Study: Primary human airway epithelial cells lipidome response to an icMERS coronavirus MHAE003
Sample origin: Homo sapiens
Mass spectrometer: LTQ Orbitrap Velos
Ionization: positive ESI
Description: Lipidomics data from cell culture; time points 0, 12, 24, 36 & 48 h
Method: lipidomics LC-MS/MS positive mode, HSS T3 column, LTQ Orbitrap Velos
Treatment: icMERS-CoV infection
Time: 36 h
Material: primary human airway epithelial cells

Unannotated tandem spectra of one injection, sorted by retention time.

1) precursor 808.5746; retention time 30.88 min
<masses>199.2054 459.4339 487.5159 749.7535 790.9591 791.7666</masses>
<heights>1000 49 79 160 107 649</heights>

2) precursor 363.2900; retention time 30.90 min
<masses>99.0872 111.0939 113.0322 149.0626 163.2022 169.1153 193.2371 247.2614 279.3387 303.3445 307.2563 321.3983 327.3871 345.4227</masses>
<heights>167 37 38 106 47 36 42 403 55 102 181 117 55 1000</heights>

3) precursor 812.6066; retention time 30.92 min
<masses>199.1827 208.0154 227.2647 271.2677 359.4222 605.7618 627.7170 714.8184 725.7936 753.7998 794.5964 795.7559</masses>
<heights>667 67 1000 39 47 70 78 36 88 46 37 120</heights>

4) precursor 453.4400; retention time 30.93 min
<masses>191.2467 233.1928 318.3447 327.3047 337.4089 369.3569 379.6589 395.4527 397.3478 411.3733 421.4200 434.6729 435.5350 436.5053</masses>
<heights>211 297 58 74 65 82 65 135 153 54 151 61 1000 399</heights>

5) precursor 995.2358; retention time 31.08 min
<masses>732.0433 747.1967 832.7939 879.5557 883.3040 910.2227 910.8771 937.8994 952.9052 959.7599 965.0725 977.0748 977.9603 979.1315</masses>
<heights>118 120 143 143 129 134 886 118 113 256 167 167 1000 152</heights>

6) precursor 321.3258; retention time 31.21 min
<masses>137.1774 149.1222 153.1895 163.1590 191.1938 193.1641 221.2770 237.2202 247.3011 275.2598 277.3319 278.3271 303.3468 304.3754</masses>
<heights>51 56 59 77 45 55 88 73 74 52 62 90 1000 89</heights>

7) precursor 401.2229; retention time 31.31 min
<masses>345.3683 346.3654 356.4391</masses>
<heights>1000 68 54</heights>

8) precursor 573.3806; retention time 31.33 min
<masses>488.0815 491.4809 512.7613 513.6790 515.5668 517.5490 527.5864 528.6756 537.6198 541.4911 554.7093 555.6664 556.6624 564.0559</masses>
<heights>116 100 178 273 333 171 169 138 189 123 314 1000 302 191</heights>

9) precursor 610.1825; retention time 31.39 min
<masses>149.0445 167.0550 221.0838 239.0942 281.0505 285.0090 299.0611 344.9756 355.0690 400.9843 415.0352 418.9940</masses>
<heights>168 62 245 156 121 292 229 49 1000 102 99 90</heights>

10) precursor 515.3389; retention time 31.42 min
<masses>347.1392 385.1924 403.2023 441.2540 459.2642 497.3200</masses>
<heights>39 30 169 343 1000 34</heights>

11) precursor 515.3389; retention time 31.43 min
<masses>459.4323 497.5022</masses>
<heights>1000 104</heights>

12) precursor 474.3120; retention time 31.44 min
<masses>362.3368 418.4199 456.6866 457.4785</masses>
<heights>94 1000 56 752</heights>

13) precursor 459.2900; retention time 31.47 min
<masses>346.1634 347.1412 402.2260 403.2307 440.3488 441.2544</masses>
<heights>52 139 307 1000 31 98</heights>

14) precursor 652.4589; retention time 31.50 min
<masses>195.1030 196.1944 196.9414 547.5435 565.4891 634.5745 635.5397</masses>
<heights>140 1000 43 117 106 56 95</heights>

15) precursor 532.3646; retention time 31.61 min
<masses>251.2497 391.4514 457.3775 458.5153 469.5416 473.7073 474.5016 476.2500 489.5766 496.5155 497.4792 513.6624 514.5612 515.4880</masses>
<heights>131 106 869 105 138 116 147 118 127 120 235 331 1000 725</heights>

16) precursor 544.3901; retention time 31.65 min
<masses>457.4816 459.3691 481.6682 484.5535 485.5924 486.5355 487.5944 488.4805 499.6527 508.3128 509.4864 525.6100 526.6108 527.4908</masses>
<heights>1000 93 131 128 108 129 91 214 135 132 345 208 859 352</heights>

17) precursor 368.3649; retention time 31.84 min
<masses>95.0854 109.1010 123.1166 284.2940 295.2987 308.3305 323.3300 326.3409 340.3565 350.3401</masses>
<heights>57 50 35 47 319 79 60 121 1000 58</heights>

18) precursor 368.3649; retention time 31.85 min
<masses>234.2422 256.2506 268.8869 270.1003 283.6865 305.7072 324.3443 327.4063 338.7342 342.3817</masses>
<heights>325 298 210 307 271 250 583 1000 213 227</heights>

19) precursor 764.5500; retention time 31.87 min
<masses>199.2155 199.8779 228.1076 487.4481 579.8591 679.4606 746.6713 747.7462</masses>
<heights>1000 128 97 59 87 40 219 946</heights>

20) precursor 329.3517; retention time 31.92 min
<masses>97.1220 149.1236 175.1490 177.2184 189.2219 203.2243 231.2733 237.2996 251.1945 252.0390 253.1550 285.3423 311.3249 313.1607</masses>
<heights>73 117 104 139 265 515 365 111 234 105 528 106 1000 182</heights>

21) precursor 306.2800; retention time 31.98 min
<masses>111.1341 135.1370 150.1922 151.0256 170.2140 175.0909 176.2257 208.2086 244.1965 245.1764 246.2816 247.2268 263.3129 289.3059</masses>
<heights>153 239 140 260 140 136 250 233 178 160 352 181 176 1000</heights>

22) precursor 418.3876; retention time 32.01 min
<masses>97.1343 111.1019 113.0749 125.1533 131.0997 163.1935 362.4049 401.4687</masses>
<heights>57 34 282 46 1000 32 59 114</heights>

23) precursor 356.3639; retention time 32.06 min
<masses>95.0853 97.1010 100.0752 103.0749 286.0100 295.2985 296.3305 310.3062 310.3458 328.3206 338.3404</masses>
<heights>44 30 33 55 40 287 90 34 214 30 1000</heights>

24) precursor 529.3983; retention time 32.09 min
<masses>412.6662 417.0936 428.4682 431.3755 444.3617 466.6575 468.8601 469.5088 471.5490 473.3664 494.6816 510.4371 511.5753 512.5681</masses>
<heights>73 140 86 66 71 76 71 165 259 521 179 69 1000 258</heights>

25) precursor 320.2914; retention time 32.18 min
<masses>96.1267 164.2059 183.1573 198.2538 228.2572 250.7817 260.9127 262.3136 263.1714 264.3188 273.3089 285.2642 302.3573 303.3548</masses>
<heights>160 184 177 172 125 126 157 229 139 371 178 141 1000 210</heights>

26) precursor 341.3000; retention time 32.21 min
<masses>103.1397 109.1502 117.1488 123.1489 137.1664 139.1672 165.2069 268.1489 283.1003 299.3099 305.3346 314.2453 323.3517 324.3220</masses>
<heights>56 1000 56 682 557 121 208 73 122 94 71 47 501 72</heights>

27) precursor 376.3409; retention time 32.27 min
<masses>133.1201 151.1796 179.0521 207.0204 222.2455 313.2329 315.6993 316.3856 318.3803 319.3742 331.3855 334.2452 341.4237 359.4180</masses>
<heights>134 135 80 66 67 124 82 87 107 110 128 119 185 1000</heights>

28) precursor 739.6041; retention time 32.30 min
<masses>455.4593 609.3689 627.9014 641.8080 676.9012 677.8168 679.7942 680.7782 681.7745 694.5309 703.8450 704.7128 721.7104 722.7518</masses>
<heights>253 91 53 168 82 53 80 139 116 59 1000 71 356 190</heights>

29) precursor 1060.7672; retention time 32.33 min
<masses>359.3918 403.4249 446.3083 447.4943 535.5752 579.6780 754.8092 776.7655 817.8027 862.0391 1000.9323 1002.7600 1042.8962 1044.0276</masses>
<heights>737 133 54 103 108 55 173 93 172 88 68 49 349 1000</heights>

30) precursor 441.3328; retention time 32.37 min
<masses>157.1639 171.1868 177.2015 184.8691 235.2962 269.3057 315.3668 357.4178 381.3676 393.6857 400.4249 413.5069 424.4859 432.2644</masses>
<heights>168 99 162 174 203 236 965 279 885 104 112 226 1000 158</heights>
